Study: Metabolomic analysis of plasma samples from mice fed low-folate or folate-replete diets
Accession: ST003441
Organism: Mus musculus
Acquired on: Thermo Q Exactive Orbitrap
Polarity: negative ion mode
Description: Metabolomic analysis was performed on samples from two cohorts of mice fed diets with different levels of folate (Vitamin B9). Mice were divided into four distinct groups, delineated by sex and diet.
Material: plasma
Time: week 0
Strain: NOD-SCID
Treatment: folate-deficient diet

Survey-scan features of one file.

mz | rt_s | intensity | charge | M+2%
266.995 | 573 | 7.4e4 | - | -
357.940 | 573 | 4.8e4 | - | -
153.029 | 573 | 4.7e4 | - | -
185.046 | 573 | 4.4e4 | - | -
172.830 | 574 | 1.8e5 | - | -
278.043 | 574 | 1.6e5 | - | -
202.120 | 574 | 1.0e5 | - | -
216.831 | 574 | 1.0e5 | - | -
219.088 | 574 | 1.0e5 | - | -
193.051 | 574 | 9.6e4 | - | -
174.829 | 574 | 7.4e4 | - | -
293.082 | 574 | 5.8e4 | - | -
310.997 | 574 | 5.5e4 | - | -
164.000 | 575 | 1.6e5 | - | -
257.103 | 575 | 1.1e5 | - | -
299.970 | 575 | 7.5e4 | - | -
206.011 | 575 | 6.7e4 | - | -
252.052 | 575 | 5.5e4 | - | -
223.799 | 576 | 4.5e5 | - | -
222.044 | 576 | 1.2e5 | - | -
216.810 | 576 | 6.6e4 | - | -
137.025 | 576 | 4.9e4 | - | -
170.834 | 578 | 3.3e5 | - | -
145.051 | 578 | 2.7e5 | - | -
168.837 | 578 | 2.1e5 | - | -
453.928 | 578 | 9.4e4 | 1 | -
193.036 | 578 | 8.7e4 | - | -
227.794 | 578 | 6.9e4 | - | -
313.052 | 578 | 5.1e4 | - | -
269.964 | 578 | 4.7e4 | - | -
480.140 | 578 | 4.2e4 | - | -
216.088 | 579 | 2.4e5 | 1 | -
173.046 | 579 | 2.2e5 | - | -
144.067 | 579 | 7.4e4 | - | -
220.808 | 579 | 7.3e4 | - | -
218.811 | 579 | 7.3e4 | - | -
301.059 | 579 | 5.9e4 | - | -
170.046 | 579 | 5.8e4 | - | -
207.037 | 579 | 5.1e4 | - | -
162.960 | 579 | 4.8e4 | - | -
218.807 | 579 | 4.5e4 | - | -
214.833 | 580 | 2.8e5 | - | -
225.100 | 580 | 1.9e5 | - | -
99.045 | 580 | 9.5e4 | - | -
168.050 | 580 | 8.6e4 | - | -
265.020 | 580 | 7.9e4 | - | -
377.003 | 580 | 6.7e4 | - | -
166.029 | 580 | 6.1e4 | - | -
313.113 | 580 | 4.5e4 | - | -
299.025 | 581 | 1.1e5 | - | -
86.025 | 581 | 6.5e4 | - | -
114.902 | 581 | 5.9e4 | - | -
324.094 | 582 | 2.5e5 | 1 | -
355.125 | 582 | 8.7e4 | - | -
116.929 | 582 | 6.7e4 | - | -
114.020 | 584 | 5.5e5 | 1 | -
217.083 | 584 | 5.0e5 | 1 | -
275.023 | 584 | 2.6e5 | - | -
896.910 | 584 | 1.2e5 | 2 | -
239.065 | 584 | 8.9e4 | - | -
161.057 | 584 | 8.2e4 | - | -
134.047 | 584 | 6.6e4 | - | -
176.044 | 584 | 6.5e4 | - | -
329.031 | 584 | 5.7e4 | - | -
261.073 | 584 | 5.3e4 | - | -
236.106 | 584 | 5.3e4 | - | -
255.039 | 584 | 4.6e4 | - | -
243.063 | 584 | 4.5e4 | - | -
208.935 | 585 | 4.3e5 | - | -
251.032 | 585 | 2.1e5 | - | -
272.087 | 585 | 1.7e5 | - | -
210.932 | 585 | 1.7e5 | - | -
204.052 | 585 | 1.2e5 | - | -
292.892 | 585 | 1.1e5 | - | -
199.073 | 585 | 7.6e4 | - | -
395.013 | 585 | 5.3e4 | - | -
231.060 | 586 | 5.0e5 | 1 | -
286.912 | 586 | 2.0e5 | - | -
233.925 | 586 | 1.2e5 | - | -
310.903 | 586 | 1.0e5 | - | -
155.947 | 586 | 9.8e4 | - | -
144.016 | 586 | 8.3e4 | - | -
182.013 | 586 | 7.3e4 | - | -
281.087 | 586 | 6.6e4 | - | -
209.935 | 586 | 4.9e4 | - | -
231.982 | 586 | 4.7e4 | - | -
113.061 | 586 | 4.3e4 | - | -
166.010 | 586 | 4.2e4 | - | -
170.997 | 587 | 5.3e5 | - | -
74.025 | 587 | 4.8e5 | - | -
175.062 | 587 | 3.2e5 | 1 | -
235.067 | 587 | 2.3e5 | - | -
355.979 | 587 | 1.9e5 | 1 | -
105.039 | 587 | 1.8e5 | - | -
288.106 | 587 | 1.4e5 | - | -
238.109 | 587 | 1.1e5 | - | -
337.968 | 587 | 1.0e5 | - | -
144.028 | 587 | 9.5e4 | - | -
148.062 | 587 | 8.9e4 | - | -
288.909 | 587 | 7.9e4 | - | -
279.000 | 587 | 7.8e4 | - | -
279.998 | 587 | 7.3e4 | - | -
208.009 | 587 | 6.0e4 | - | -
294.180 | 587 | 5.7e4 | - | -
176.057 | 587 | 5.3e4 | - | -
308.043 | 587 | 5.2e4 | - | -
72.009 | 587 | 5.0e4 | - | -
253.042 | 587 | 4.8e4 | - | -
104.032 | 587 | 4.8e4 | - | -
173.093 | 587 | 4.5e4 | - | -
166.018 | 588 | 5.1e5 | - | -
237.125 | 588 | 2.7e5 | - | -
177.041 | 588 | 1.6e5 | - | -
265.083 | 588 | 1.5e5 | - | -
234.922 | 588 | 9.7e4 | - | -
238.040 | 588 | 7.1e4 | - | -
253.029 | 588 | 5.7e4 | - | -
145.992 | 588 | 4.9e4 | - | -
446.152 | 588 | 4.7e4 | - | -
282.008 | 589 | 2.3e5 | - | -
382.101 | 589 | 1.0e5 | - | -
340.068 | 589 | 8.2e4 | - | -
262.057 | 589 | 5.4e4 | - | -
298.914 | 589 | 4.4e4 | - | -
139.007 | 591 | 3.7e5 | - | -
200.057 | 591 | 2.3e5 | - | -
301.114 | 591 | 1.7e5 | - | -
205.072 | 591 | 1.6e5 | - | -
77.029 | 591 | 8.4e4 | - | -
189.041 | 591 | 7.2e4 | - | -
165.092 | 591 | 6.4e4 | - | -
218.067 | 591 | 5.1e4 | - | -
152.053 | 592 | 7.6e4 | - | -
337.078 | 592 | 5.6e4 | - | -
301.101 | 592 | 4.3e4 | - | -
342.140 | 592 | 4.2e4 | - | -
168.028 | 593 | 2.4e5 | - | -
306.077 | 593 | 2.1e5 | - | -
299.104 | 593 | 1.3e5 | - | -
162.077 | 593 | 9.9e4 | - | -
203.057 | 593 | 9.4e4 | - | -
131.077 | 593 | 7.7e4 | - | -
354.152 | 593 | 6.1e4 | - | -
343.078 | 593 | 5.8e4 | - | -
133.046 | 593 | 5.4e4 | - | -
174.080 | 593 | 5.1e4 | - | -
315.082 | 593 | 5.0e4 | - | -
363.133 | 593 | 4.7e4 | - | -
151.057 | 594 | 4.6e5 | - | -
321.086 | 594 | 1.3e5 | - | -
321.096 | 594 | 1.1e5 | - | -
397.989 | 594 | 9.8e4 | - | -
404.003 | 594 | 9.8e4 | - | -
213.100 | 594 | 8.0e4 | - | -
326.025 | 594 | 7.0e4 | - | -
299.057 | 594 | 4.5e4 | - | -
214.035 | 594 | 4.5e4 | - | -
147.043 | 595 | 3.9e5 | - | -
343.124 | 595 | 2.7e5 | 1 | -
257.126 | 595 | 2.6e5 | 1 | -
107.067 | 595 | 2.5e5 | - | -
102.056 | 595 | 2.3e5 | - | -
371.120 | 595 | 1.7e5 | - | -
365.106 | 595 | 1.4e5 | - | -
343.112 | 595 | 1.0e5 | - | -
355.068 | 595 | 8.5e4 | - | -
327.109 | 595 | 6.8e4 | - | -
327.156 | 595 | 6.1e4 | - | -
320.012 | 595 | 5.6e4 | - | -
217.036 | 595 | 5.4e4 | - | -
129.033 | 595 | 5.3e4 | - | -
321.142 | 595 | 5.0e4 | - | -
247.094 | 596 | 3.4e5 | 1 | 9
349.138 | 596 | 3.0e5 | - | -
202.072 | 596 | 1.7e5 | - | -
157.062 | 596 | 1.3e5 | - | -
393.149 | 596 | 1.1e5 | - | -
356.040 | 596 | 8.0e4 | - | -
546.250 | 596 | 7.7e4 | - | -
516.205 | 596 | 7.0e4 | - | -
152.065 | 596 | 4.5e4 | - | -
348.054 | 598 | 4.8e5 | 1 | -
130.051 | 598 | 3.0e5 | - | -
385.177 | 598 | 1.9e5 | 1 | -
568.247 | 598 | 1.1e5 | - | -
132.080 | 598 | 1.1e5 | - | -
818.858 | 598 | 1.0e5 | 2 | -
214.069 | 598 | 9.9e4 | - | -
175.086 | 598 | 9.7e4 | - | -
146.052 | 598 | 5.8e4 | - | -
197.042 | 598 | 5.4e4 | - | -
178.060 | 598 | 4.4e4 | - | -
185.057 | 599 | 2.1e5 | - | -
236.063 | 599 | 2.0e5 | - | -
426.032 | 599 | 1.1e5 | - | -
260.089 | 599 | 9.5e4 | - | -
387.141 | 599 | 7.1e4 | - | -
182.059 | 599 | 6.2e4 | - | -
307.115 | 599 | 5.1e4 | - | -
230.046 | 599 | 4.9e4 | - | -
393.136 | 599 | 4.8e4 | - | -
125.900 | 600 | 3.3e5 | - | -
283.105 | 600 | 2.4e5 | - | -
212.045 | 600 | 1.1e5 | - | -
254.061 | 600 | 7.4e4 | - | -
203.068 | 600 | 7.3e4 | - | -
408.021 | 600 | 6.3e4 | - | -
155.035 | 601 | 4.9e5 | 1 | -
111.045 | 601 | 1.7e5 | - | -
300.049 | 601 | 1.5e5 | - | -
125.025 | 601 | 7.7e4 | - | -
302.035 | 601 | 5.1e4 | - | -
187.025 | 602 | 4.2e5 | 1 | -
242.997 | 602 | 3.3e5 | 1 | -
134.050 | 602 | 2.4e5 | - | -
186.041 | 602 | 1.3e5 | - | -
334.119 | 602 | 1.2e5 | - | -
182.044 | 603 | 1.0e5 | - | -
251.079 | 603 | 6.5e4 | - | -
356.101 | 603 | 4.8e4 | - | -
115.040 | 605 | 2.3e5 | - | -
133.027 | 605 | 6.6e4 | - | -
334.106 | 605 | 4.8e4 | - | -
159.023 | 606 | 4.3e5 | - | -
136.038 | 606 | 3.3e5 | - | -
92.048 | 606 | 3.2e5 | - | -
119.017 | 606 | 1.7e5 | - | -
297.071 | 606 | 1.5e5 | - | -
199.016 | 606 | 1.1e5 | - | -
139.045 | 606 | 9.9e4 | - | -
119.030 | 606 | 8.8e4 | - | -
292.061 | 606 | 7.5e4 | - | -
311.006 | 606 | 6.5e4 | - | -
503.162 | 606 | 4.8e4 | - | -
174.997 | 606 | 4.6e4 | - | -
217.014 | 606 | 4.3e4 | - | -
388.984 | 607 | 1.7e5 | - | -
136.044 | 607 | 9.0e4 | - | -
154.012 | 607 | 7.5e4 | - | -
303.109 | 607 | 6.5e4 | - | -
251.004 | 607 | 5.8e4 | - | -
479.157 | 607 | 5.4e4 | - | -
240.001 | 607 | 5.2e4 | - | -
243.063 | 607 | 4.3e4 | - | -
100.041 | 608 | 8.5e4 | - | -
212.963 | 608 | 7.1e4 | - | -
156.031 | 608 | 6.6e4 | - | -
177.021 | 608 | 6.5e4 | - | -
331.037 | 608 | 5.6e4 | - | -
248.984 | 609 | 1.2e5 | - | -
326.962 | 609 | 1.2e5 | - | -
624.148 | 609 | 7.8e4 | - | -
304.014 | 609 | 7.7e4 | - | -
229.012 | 611 | 4.2e5 | 1 | -
192.989 | 611 | 1.2e5 | - | -
259.119 | 611 | 1.1e5 | - | -
264.041 | 611 | 9.9e4 | - | -
254.035 | 611 | 4.5e4 | - | -
211.002 | 611 | 4.4e4 | - | -
235.083 | 612 | 5.8e4 | - | -
286.003 | 612 | 5.4e4 | - | -
154.999 | 612 | 5.0e4 | - | -
202.036 | 612 | 4.7e4 | - | -
74.025 | 612 | 4.6e4 | - | -
194.906 | 613 | 1.5e5 | - | -
268.086 | 613 | 1.0e5 | - | -
265.148 | 613 | 6.1e4 | - | -
176.057 | 614 | 2.9e5 | - | -
164.057 | 614 | 2.1e5 | - | -
286.912 | 614 | 1.8e5 | - | -
73.030 | 614 | 1.3e5 | - | -
370.870 | 614 | 7.4e4 | - | -
293.891 | 614 | 6.1e4 | - | -
467.142 | 614 | 5.2e4 | - | -
197.958 | 614 | 5.1e4 | - | -
292.892 | 615 | 3.6e5 | - | -
174.955 | 615 | 2.8e5 | - | -
156.944 | 615 | 1.4e5 | - | -
288.909 | 615 | 8.7e4 | - | -
277.057 | 615 | 5.2e4 | - | -
316.982 | 615 | 4.7e4 | - | -
191.057 | 617 | 2.9e5 | 1 | -
233.925 | 617 | 1.6e5 | - | -
234.922 | 617 | 1.1e5 | - | -
313.931 | 617 | 6.3e4 | - | -
411.090 | 617 | 5.8e4 | - | -
406.903 | 617 | 5.4e4 | - | -
256.094 | 618 | 9.5e4 | - | -
318.069 | 618 | 9.1e4 | - | -
173.958 | 619 | 4.1e5 | 1 | -
296.087 | 619 | 3.8e5 | 1 | -
78.959 | 619 | 9.8e4 | - | -
204.914 | 619 | 5.7e4 | - | -
190.018 | 619 | 4.3e4 | - | -
210.029 | 620 | 2.3e5 | - | -
155.947 | 620 | 2.1e5 | - | -
166.015 | 620 | 1.7e5 | - | -
232.011 | 620 | 1.2e5 | - | -
122.025 | 620 | 9.0e4 | - | -
335.903 | 620 | 5.0e4 | - | -
133.014 | 621 | 2.8e5 | - | -
203.068 | 621 | 2.7e5 | 1 | -
185.057 | 621 | 2.5e5 | 1 | -
74.994 | 621 | 1.0e5 | - | -
225.050 | 621 | 9.7e4 | - | -
103.004 | 621 | 8.8e4 | - | -
112.041 | 621 | 8.3e4 | - | -
178.072 | 621 | 6.8e4 | - | -
303.132 | 622 | 4.7e5 | 1 | -
193.036 | 622 | 4.5e5 | 1 | -
310.903 | 622 | 2.1e5 | - | -
181.015 | 622 | 4.9e4 | - | -
296.039 | 624 | 7.7e4 | - | -
325.114 | 624 | 5.7e4 | - | -
294.889 | 624 | 5.4e4 | - | -
222.008 | 625 | 3.1e5 | - | -
175.025 | 625 | 1.6e5 | - | -
251.004 | 625 | 1.2e5 | - | -
328.982 | 625 | 7.4e4 | - | -
243.088 | 625 | 6.6e4 | - | -
206.047 | 625 | 6.5e4 | - | -
324.946 | 625 | 5.8e4 | - | -
246.968 | 625 | 5.6e4 | - | -
259.921 | 625 | 5.1e4 | - | -
96.970 | 626 | 2.0e5 | - | -
162.960 | 626 | 1.0e5 | - | -
100.986 | 626 | 9.1e4 | - | -
134.973 | 626 | 8.2e4 | - | -
140.978 | 626 | 5.6e4 | - | -
258.039 | 626 | 5.4e4 | - | -
156.955 | 626 | 5.1e4 | - | -
317.111 | 626 | 4.3e4 | - | -
168.991 | 627 | 1.3e5 | - | -
122.968 | 627 | 8.2e4 | - | -
140.966 | 627 | 8.0e4 | - | -
257.925 | 627 | 7.8e4 | - | -
239.023 | 627 | 4.9e4 | - | -
260.024 | 628 | 9.5e4 | - | -
134.961 | 628 | 9.0e4 | - | -
171.042 | 628 | 8.2e4 | - | -
294.766 | 628 | 5.8e4 | - | -
246.930 | 628 | 5.7e4 | - | -
211.034 | 628 | 5.1e4 | - | -
180.959 | 630 | 1.2e5 | - | -
298.914 | 630 | 9.2e4 | - | -
228.932 | 630 | 7.9e4 | - | -
71.014 | 630 | 7.4e4 | - | -
320.896 | 630 | 5.1e4 | - | -
188.940 | 631 | 7.5e4 | - | -
358.881 | 631 | 6.7e4 | 1 | -
280.903 | 631 | 6.3e4 | - | -
201.038 | 631 | 5.4e4 | - | -
130.999 | 631 | 4.5e4 | - | -
336.899 | 632 | 1.8e5 | 1 | -
276.932 | 632 | 9.5e4 | - | -
253.050 | 632 | 9.2e4 | - | -
389.986 | 632 | 8.3e4 | - | -
520.940 | 632 | 7.8e4 | - | -
460.974 | 632 | 6.4e4 | - | -
111.009 | 633 | 3.7e5 | 1 | -
274.003 | 633 | 2.7e5 | 1 | -
194.940 | 633 | 1.3e5 | - | -
231.051 | 633 | 7.4e4 | - | -
408.993 | 633 | 6.8e4 | - | -
313.005 | 633 | 4.7e4 | - | -
209.031 | 634 | 4.9e5 | 1 | -
390.982 | 634 | 3.4e5 | 1 | 9
442.963 | 634 | 2.5e5 | 1 | -
223.046 | 634 | 1.3e5 | - | -
284.974 | 634 | 1.0e5 | - | -
307.152 | 634 | 1.0e5 | 1 | -
364.986 | 634 | 7.9e4 | - | -
203.835 | 636 | 2.6e5 | - | -
85.030 | 636 | 2.5e5 | - | -
207.830 | 636 | 1.2e5 | - | -
188.986 | 636 | 6.3e4 | - | -
255.060 | 636 | 5.3e4 | - | -
220.937 | 636 | 4.9e4 | - | -
233.078 | 637 | 2.5e5 | 1 | -
99.009 | 637 | 2.3e5 | - | -
260.125 | 637 | 9.9e4 | - | -
120.013 | 637 | 9.6e4 | - | -
140.012 | 638 | 2.7e5 | - | -
258.921 | 638 | 2.6e5 | - | -
260.999 | 638 | 2.6e5 | 1 | 10
173.009 | 638 | 1.7e5 | - | -
241.013 | 638 | 8.9e4 | - | -
294.994 | 638 | 7.2e4 | - | -
152.981 | 638 | 6.8e4 | - | -
300.992 | 638 | 5.1e4 | - | -
160.025 | 638 | 4.9e4 | - | -
265.006 | 638 | 4.7e4 | - | -
269.013 | 639 | 2.3e5 | - | -
243.024 | 639 | 1.5e5 | - | -
83.014 | 639 | 1.0e5 | - | -
124.020 | 639 | 8.8e4 | - | -
198.955 | 640 | 1.7e5 | - | -
249.027 | 640 | 7.8e4 | - | -
150.031 | 641 | 2.5e5 | - | -
344.977 | 641 | 2.2e5 | 1 | -
